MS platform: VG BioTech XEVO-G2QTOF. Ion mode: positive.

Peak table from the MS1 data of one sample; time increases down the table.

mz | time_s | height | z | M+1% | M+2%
110.524 | 550 | 3.4e2 | - | - | -
186.986 | 551 | 4.4e2 | - | - | -
171.151 | 551 | 4.5e2 | - | - | -
284.914 | 551 | 4.5e2 | - | - | -
144.983 | 551 | 4.1e2 | - | - | -
130.968 | 551 | 4.0e2 | - | - | -
195.994 | 551 | 3.9e2 | - | - | -
153.958 | 551 | 3.5e2 | - | - | -
99.513 | 551 | 3.3e2 | - | - | -
284.912 | 551 | 6.3e2 | - | - | -
90.500 | 551 | 4.6e2 | - | - | -
241.882 | 551 | 4.2e2 | - | - | -
165.984 | 551 | 3.7e2 | - | - | -
114.018 | 551 | 3.4e2 | - | - | -
169.978 | 552 | 3.5e2 | - | - | -
110.522 | 552 | 5.3e2 | - | - | -
182.987 | 552 | 4.7e2 | 1 | 15 | -
223.988 | 552 | 4.1e2 | - | - | -
256.916 | 552 | 3.3e2 | - | - | -
99.515 | 552 | 3.2e2 | - | - | -
89.505 | 552 | 5.9e2 | - | - | -
182.962 | 552 | 4.2e2 | - | - | -
128.952 | 553 | 3.4e2 | - | - | -
116.071 | 553 | 3.6e2 | - | - | -
154.992 | 553 | 3.4e2 | - | - | -
131.535 | 553 | 4.1e2 | - | - | -
140.995 | 553 | 5.7e2 | - | - | -
156.992 | 553 | 3.9e2 | - | - | -
90.501 | 554 | 6.8e2 | - | - | -
140.997 | 554 | 6.5e2 | - | - | -
89.507 | 554 | 6.3e2 | - | - | -
160.983 | 554 | 3.2e2 | - | - | -
178.992 | 554 | 3.2e2 | - | - | -
284.908 | 555 | 4.7e2 | - | - | -
114.018 | 555 | 3.7e2 | - | - | -
182.985 | 555 | 5.4e2 | - | - | -
241.885 | 555 | 3.7e2 | - | - | -
243.887 | 555 | 3.2e2 | - | - | -
169.977 | 556 | 3.3e2 | - | - | -
91.502 | 556 | 6.4e2 | - | - | -
99.512 | 556 | 5.0e2 | - | - | -
174.959 | 556 | 3.4e2 | - | - | -
186.983 | 556 | 6.8e2 | - | - | -
223.990 | 557 | 5.8e2 | - | - | -
91.505 | 557 | 6.3e2 | - | - | -
141.961 | 557 | 4.3e2 | - | - | -
109.524 | 557 | 4.5e2 | - | - | -
115.965 | 557 | 3.8e2 | - | - | -
182.964 | 558 | 5.0e2 | - | - | -
143.960 | 558 | 4.1e2 | - | - | -
89.508 | 558 | 5.7e2 | - | - | -
243.885 | 558 | 4.3e2 | - | - | -
186.980 | 558 | 7.2e2 | - | - | -
116.072 | 559 | 4.1e2 | - | - | -
140.994 | 559 | 5.1e2 | - | - | -
284.910 | 559 | 4.6e2 | - | - | -
165.985 | 559 | 3.4e2 | - | - | -
397.380 | 559 | 3.6e2 | - | - | -
149.990 | 559 | 3.4e2 | - | - | -
89.504 | 560 | 4.7e2 | - | - | -
156.992 | 560 | 4.3e2 | - | - | -
90.498 | 560 | 4.1e2 | - | - | -
140.997 | 560 | 6.0e2 | - | - | -
575.508 | 560 | 3.3e2 | - | - | -
109.522 | 560 | 3.9e2 | - | - | -
223.991 | 561 | 4.9e2 | - | - | -
130.967 | 561 | 4.2e2 | - | - | -
182.988 | 562 | 4.9e2 | - | - | -
174.957 | 562 | 3.4e2 | - | - | -
114.018 | 563 | 3.7e2 | - | - | -
131.534 | 563 | 6.8e2 | - | - | -
186.958 | 563 | 7.2e2 | - | - | -
128.952 | 563 | 3.2e2 | - | - | -
141.959 | 563 | 5.3e2 | - | - | -
132.532 | 563 | 3.2e2 | - | - | -
286.907 | 563 | 3.5e2 | - | - | -
243.884 | 563 | 3.2e2 | - | - | -
397.383 | 564 | 5.0e2 | - | - | -
130.967 | 564 | 4.3e2 | - | - | -
241.887 | 564 | 4.9e2 | - | - | -
115.965 | 564 | 3.4e2 | - | - | -
284.912 | 564 | 6.1e2 | - | - | -
520.343 | 564 | 4.7e2 | - | - | -
201.206 | 564 | 3.2e2 | - | - | -
131.535 | 565 | 5.7e2 | - | - | -
160.984 | 565 | 3.3e2 | - | - | -
90.501 | 565 | 5.5e2 | - | - | -
171.150 | 566 | 3.7e2 | - | - | -
99.513 | 566 | 3.6e2 | - | - | -
114.019 | 566 | 3.6e2 | - | - | -
113.965 | 566 | 3.8e2 | - | - | -
110.522 | 566 | 3.7e2 | - | - | -
109.522 | 567 | 3.7e2 | - | - | -
90.498 | 567 | 3.4e2 | - | - | -
241.886 | 567 | 4.1e2 | - | - | -
116.072 | 567 | 4.7e2 | - | - | -
169.978 | 567 | 3.4e2 | - | - | -
397.385 | 568 | 4.9e2 | - | - | -
223.990 | 568 | 5.5e2 | - | - | -
131.535 | 568 | 4.1e2 | - | - | -
195.995 | 569 | 4.7e2 | - | - | -
143.959 | 569 | 5.0e2 | - | - | -
171.152 | 569 | 3.6e2 | - | - | -
109.523 | 569 | 3.4e2 | - | - | -
182.986 | 570 | 5.5e2 | - | - | -
99.513 | 570 | 4.4e2 | - | - | -
241.884 | 570 | 3.4e2 | - | - | -
114.017 | 570 | 4.6e2 | - | - | -
575.507 | 570 | 3.3e2 | 1 | 40 | -
256.918 | 571 | 4.0e2 | - | - | -
116.072 | 571 | 6.0e2 | - | - | -
140.992 | 571 | 3.3e2 | - | - | -
397.379 | 571 | 5.0e2 | - | - | -
165.985 | 571 | 3.6e2 | - | - | -
286.907 | 571 | 3.7e2 | - | - | -
575.502 | 572 | 3.3e2 | - | - | -
89.508 | 572 | 6.0e2 | - | - | -
91.509 | 572 | 4.0e2 | - | - | -
182.965 | 572 | 3.5e2 | - | - | -
141.960 | 573 | 4.9e2 | - | - | -
156.992 | 573 | 3.9e2 | - | - | -
114.016 | 573 | 4.1e2 | - | - | -
171.148 | 573 | 3.8e2 | - | - | -
130.967 | 573 | 3.3e2 | - | - | -
397.377 | 574 | 5.1e2 | - | - | -
195.994 | 574 | 3.6e2 | - | - | -
478.294 | 575 | 3.8e2 | 1 | 39 | -
286.912 | 575 | 3.4e2 | - | - | -
131.536 | 575 | 3.5e2 | - | - | -
160.986 | 575 | 3.5e2 | - | - | -
182.990 | 575 | 3.2e2 | - | - | -
89.510 | 575 | 5.3e2 | - | - | -
195.992 | 575 | 3.6e2 | - | - | -
99.515 | 576 | 4.2e2 | - | - | -
130.968 | 576 | 3.4e2 | - | - | -
284.912 | 576 | 6.9e2 | - | - | -
143.960 | 577 | 4.0e2 | - | - | -
154.992 | 577 | 3.6e2 | - | - | -
91.503 | 577 | 7.4e2 | - | - | -
223.990 | 577 | 7.4e2 | 1 | 14 | -
89.507 | 578 | 5.9e2 | - | - | -
99.515 | 578 | 3.9e2 | - | - | -
182.963 | 578 | 6.5e2 | - | - | -
140.992 | 579 | 4.7e2 | - | - | -
243.884 | 579 | 3.7e2 | - | - | -
195.994 | 579 | 3.6e2 | - | - | -
241.886 | 579 | 3.5e2 | - | - | -
91.499 | 580 | 3.3e2 | - | - | -
91.005 | 580 | 3.2e2 | - | - | -
102.129 | 580 | 6.6e2 | - | - | -
186.963 | 580 | 3.4e2 | - | - | -
140.997 | 580 | 6.0e2 | - | - | -
91.503 | 581 | 6.7e2 | - | - | -
397.382 | 581 | 3.5e2 | - | - | -
142.993 | 581 | 3.4e2 | - | - | -
143.958 | 581 | 5.0e2 | - | - | -
243.886 | 581 | 3.8e2 | - | - | -
195.993 | 581 | 3.2e2 | - | - | -
182.987 | 581 | 6.1e2 | - | - | -
256.920 | 581 | 3.3e2 | - | - | -
267.175 | 582 | 3.5e2 | - | - | -
141.960 | 582 | 5.1e2 | - | - | -
149.989 | 582 | 3.8e2 | - | - | -
115.964 | 583 | 3.9e2 | - | - | -
186.957 | 583 | 6.5e2 | - | - | -
89.508 | 583 | 6.4e2 | - | - | -
575.499 | 583 | 3.9e2 | - | - | -
356.159 | 584 | 5.0e2 | - | - | -
313.271 | 584 | 3.6e2 | - | - | -
284.914 | 584 | 7.0e2 | - | - | -
256.916 | 584 | 3.9e2 | - | - | -
313.276 | 584 | 3.8e2 | - | - | -
178.992 | 584 | 3.3e2 | - | - | -
331.292 | 584 | 3.6e2 | - | - | -
397.387 | 585 | 3.6e2 | 1 | 43 | -
286.909 | 585 | 3.4e2 | - | - | -
575.509 | 585 | 3.4e2 | - | - | -
171.150 | 585 | 3.2e2 | - | - | -
243.888 | 585 | 4.1e2 | - | - | -
282.914 | 585 | 4.1e2 | - | - | -
195.994 | 585 | 3.7e2 | - | - | -
331.286 | 585 | 4.7e2 | - | - | -
156.991 | 585 | 4.3e2 | - | - | -
223.988 | 586 | 6.4e2 | - | - | -
186.956 | 586 | 5.7e2 | - | - | -
182.962 | 586 | 4.5e2 | - | - | -
284.918 | 586 | 4.7e2 | - | - | -
284.905 | 586 | 4.0e2 | - | - | -
114.015 | 586 | 5.1e2 | - | - | -
174.957 | 586 | 3.5e2 | - | - | -
575.503 | 586 | 3.4e2 | - | - | -
182.966 | 586 | 5.0e2 | - | - | -
102.131 | 586 | 4.0e2 | - | - | -
128.951 | 587 | 3.2e2 | - | - | -
204.140 | 587 | 7.3e2 | - | - | -
109.523 | 587 | 3.4e2 | - | - | -
116.072 | 587 | 3.6e2 | - | - | -
284.913 | 587 | 6.8e2 | - | - | -
195.995 | 587 | 3.9e2 | - | - | -
160.983 | 587 | 4.2e2 | - | - | -
286.911 | 588 | 3.7e2 | - | - | -
186.960 | 588 | 5.6e2 | - | - | -
256.918 | 588 | 3.7e2 | - | - | -
116.072 | 588 | 4.0e2 | - | - | -
186.958 | 588 | 6.2e2 | - | - | -
99.513 | 588 | 5.0e2 | - | - | -
243.888 | 588 | 4.8e2 | - | - | -
243.885 | 588 | 4.1e2 | - | - | -
171.153 | 588 | 3.5e2 | - | - | -
143.959 | 589 | 5.0e2 | - | - | -
131.535 | 589 | 4.8e2 | - | - | -
195.995 | 589 | 4.3e2 | - | - | -
397.385 | 589 | 4.3e2 | - | - | -
142.991 | 589 | 3.5e2 | - | - | -
91.497 | 589 | 3.2e2 | - | - | -
223.990 | 590 | 7.0e2 | - | - | -
182.966 | 590 | 4.0e2 | - | - | -
140.996 | 590 | 6.7e2 | - | - | -
182.987 | 590 | 4.8e2 | - | - | -
141.959 | 591 | 6.1e2 | - | - | -
141.986 | 591 | 4.2e2 | - | - | -
143.961 | 591 | 4.2e2 | - | - | -
165.985 | 591 | 3.4e2 | - | - | -
174.958 | 592 | 3.3e2 | - | - | -
284.906 | 592 | 4.4e2 | - | - | -
91.498 | 592 | 3.7e2 | - | - | -
98.513 | 593 | 3.4e2 | - | - | -
575.500 | 594 | 3.9e2 | - | - | -
195.994 | 594 | 3.6e2 | - | - | -
114.019 | 594 | 3.6e2 | - | - | -
143.960 | 594 | 4.3e2 | - | - | -
256.917 | 594 | 3.3e2 | - | - | -
109.522 | 595 | 3.6e2 | - | - | -
131.534 | 595 | 5.1e2 | - | - | -
156.992 | 595 | 4.1e2 | - | - | -
171.151 | 595 | 3.7e2 | - | - | -
243.885 | 595 | 5.2e2 | - | - | -
142.990 | 595 | 3.5e2 | - | - | -
142.988 | 596 | 3.5e2 | - | - | -
99.513 | 596 | 6.0e2 | - | - | -
160.984 | 596 | 4.6e2 | - | - | -
114.017 | 596 | 3.9e2 | - | - | -
142.992 | 597 | 3.4e2 | - | - | -
243.887 | 597 | 4.0e2 | - | - | -
154.968 | 597 | 3.3e2 | - | - | -
178.992 | 598 | 3.8e2 | - | - | -
89.508 | 598 | 6.2e2 | - | - | -
116.072 | 598 | 4.0e2 | - | - | -
110.524 | 598 | 3.6e2 | - | - | -
174.957 | 599 | 3.2e2 | - | - | -
114.018 | 599 | 3.6e2 | - | - | -
241.884 | 599 | 5.0e2 | - | - | -
186.980 | 599 | 7.2e2 | - | - | -
178.990 | 599 | 3.2e2 | - | - | -
102.129 | 600 | 6.0e2 | - | - | -
165.981 | 600 | 3.5e2 | - | - | -
182.965 | 600 | 4.0e2 | - | - | -
223.992 | 600 | 6.1e2 | - | - | -
575.510 | 600 | 3.9e2 | - | - | -
91.497 | 600 | 3.8e2 | - | - | -
201.977 | 600 | 3.4e2 | - | - | -
141.957 | 600 | 4.8e2 | - | - | -
109.523 | 601 | 3.3e2 | - | - | -
182.986 | 601 | 5.4e2 | - | - | -
256.915 | 601 | 4.1e2 | - | - | -
284.910 | 601 | 6.7e2 | - | - | -
131.534 | 601 | 4.9e2 | - | - | -
165.986 | 601 | 3.9e2 | - | - | -
91.006 | 601 | 3.3e2 | - | - | -
182.962 | 601 | 6.0e2 | - | - | -
144.985 | 601 | 3.2e2 | - | - | -
149.989 | 602 | 3.5e2 | - | - | -
140.992 | 602 | 3.5e2 | - | - | -
141.958 | 602 | 5.0e2 | - | - | -
243.883 | 602 | 4.8e2 | - | - | -
99.513 | 602 | 6.1e2 | - | - | -
186.955 | 602 | 4.7e2 | - | - | -
154.987 | 602 | 3.4e2 | - | - | -
186.958 | 603 | 6.3e2 | - | - | -
575.505 | 603 | 4.1e2 | - | - | -
286.909 | 603 | 4.9e2 | - | - | -
137.965 | 603 | 3.8e2 | - | - | -
223.990 | 603 | 7.2e2 | - | - | -
174.959 | 603 | 3.4e2 | - | - | -
241.884 | 603 | 4.1e2 | - | - | -
143.956 | 603 | 3.4e2 | - | - | -
132.532 | 603 | 3.3e2 | - | - | -
256.916 | 603 | 3.8e2 | - | - | -
243.887 | 604 | 3.8e2 | - | - | -
165.983 | 604 | 3.2e2 | - | - | -
575.500 | 604 | 3.2e2 | - | - | -
160.984 | 604 | 4.5e2 | 2 | 26 | -
144.983 | 604 | 3.5e2 | - | - | -
201.977 | 605 | 3.4e2 | - | - | -
114.018 | 605 | 3.8e2 | - | - | -
111.514 | 605 | 4.3e2 | - | - | -
182.963 | 605 | 6.8e2 | - | - | -
156.991 | 605 | 5.1e2 | - | - | -
116.073 | 606 | 3.8e2 | - | - | -
575.507 | 606 | 4.3e2 | - | - | -
185.989 | 606 | 3.6e2 | - | - | -
256.919 | 606 | 5.0e2 | - | - | -
613.422 | 606 | 6.0e2 | - | - | -
90.501 | 606 | 5.1e2 | - | - | -
286.907 | 607 | 4.2e2 | - | - | -
110.520 | 607 | 3.5e2 | - | - | -
110.524 | 607 | 4.2e2 | - | - | -
153.962 | 607 | 3.6e2 | - | - | -
613.400 | 607 | 5.5e2 | - | - | -
114.018 | 607 | 4.6e2 | - | - | -
171.151 | 607 | 4.5e2 | - | - | -
416.198 | 608 | 4.1e2 | 2 | 65 | -
614.423 | 608 | 3.3e2 | - | - | -
137.965 | 608 | 3.7e2 | - | - | -
109.523 | 608 | 4.2e2 | - | - | -
195.994 | 608 | 3.7e2 | - | - | -
497.352 | 608 | 3.6e2 | - | - | -
91.500 | 608 | 6.0e2 | - | - | -
243.888 | 608 | 3.5e2 | - | - | -
89.508 | 608 | 6.6e2 | - | - | -
115.966 | 608 | 3.3e2 | - | - | -
575.501 | 609 | 4.6e2 | - | - | -
243.883 | 609 | 3.5e2 | - | - | -
195.995 | 609 | 4.8e2 | - | - | -
174.961 | 609 | 3.6e2 | - | - | -
144.984 | 609 | 3.6e2 | - | - | -
282.913 | 609 | 3.4e2 | - | - | -
201.977 | 609 | 3.5e2 | - | - | -
277.184 | 609 | 3.7e2 | - | - | -
160.984 | 609 | 4.0e2 | - | - | -
131.535 | 610 | 5.9e2 | - | - | -
91.500 | 610 | 4.4e2 | - | - | -
178.992 | 610 | 4.5e2 | - | - | -
575.513 | 610 | 3.9e2 | - | - | -
174.959 | 610 | 3.6e2 | - | - | -
143.961 | 610 | 5.1e2 | - | - | -
182.986 | 610 | 4.9e2 | - | - | -
575.503 | 610 | 4.0e2 | - | - | -
243.882 | 611 | 3.6e2 | - | - | -
149.989 | 611 | 3.9e2 | - | - | -
154.969 | 611 | 3.4e2 | - | - | -
99.513 | 611 | 4.5e2 | - | - | -
143.958 | 612 | 3.9e2 | - | - | -
89.506 | 612 | 6.4e2 | - | - | -
141.958 | 612 | 3.5e2 | - | - | -
142.993 | 612 | 3.9e2 | - | - | -
160.985 | 612 | 5.0e2 | - | - | -
182.988 | 612 | 3.4e2 | - | - | -
201.977 | 612 | 3.3e2 | - | - | -
243.886 | 612 | 4.4e2 | - | - | -
279.096 | 613 | 3.3e2 | - | - | -
111.046 | 613 | 6.3e2 | - | - | -
178.989 | 613 | 3.6e2 | - | - | -
154.969 | 614 | 3.7e2 | - | - | -
114.017 | 614 | 3.5e2 | - | - | -
185.118 | 614 | 5.7e2 | - | - | -
286.908 | 614 | 3.5e2 | - | - | -
160.984 | 614 | 3.6e2 | - | - | -
178.992 | 614 | 3.7e2 | - | - | -
141.960 | 615 | 3.8e2 | - | - | -
116.073 | 615 | 4.0e2 | - | - | -
243.888 | 615 | 3.6e2 | - | - | -
575.506 | 615 | 4.7e2 | - | - | -
256.917 | 616 | 4.3e2 | - | - | -
174.958 | 616 | 3.5e2 | - | - | -
91.010 | 616 | 3.8e2 | - | - | -
137.965 | 616 | 3.7e2 | - | - | -
182.963 | 617 | 6.8e2 | - | - | -
131.534 | 617 | 7.4e2 | - | - | -
182.987 | 617 | 3.8e2 | - | - | -
160.984 | 617 | 4.0e2 | - | - | -
116.073 | 617 | 3.7e2 | - | - | -
182.984 | 617 | 5.8e2 | - | - | -
186.959 | 618 | 3.9e2 | - | - | -
100.512 | 618 | 3.4e2 | - | - | -
178.992 | 618 | 3.3e2 | - | - | -
115.966 | 618 | 3.2e2 | - | - | -
174.956 | 618 | 3.6e2 | - | - | -
89.509 | 619 | 4.6e2 | - | - | -
91.010 | 619 | 3.3e2 | - | - | -
140.994 | 619 | 7.1e2 | - | - | -
178.986 | 619 | 3.5e2 | - | - | -
229.140 | 619 | 3.3e2 | - | - | -
110.522 | 619 | 3.2e2 | - | - | -
171.150 | 619 | 5.1e2 | - | - | -
142.992 | 619 | 4.4e2 | - | - | -
91.006 | 619 | 3.6e2 | - | - | -
141.959 | 619 | 3.4e2 | - | - | -
158.986 | 619 | 3.8e2 | - | - | -
201.977 | 619 | 3.9e2 | - | - | -
286.907 | 619 | 5.1e2 | - | - | -
256.914 | 620 | 3.3e2 | - | - | -
132.532 | 620 | 3.3e2 | - | - | -
441.213 | 620 | 3.4e2 | 2 | 38 | -
89.507 | 620 | 7.1e2 | - | - | -
102.129 | 620 | 6.7e2 | - | - | -
186.958 | 620 | 4.3e2 | - | - | -
165.988 | 620 | 3.5e2 | - | - | -
279.159 | 621 | 4.2e2 | - | - | -
286.905 | 621 | 3.7e2 | - | - | -
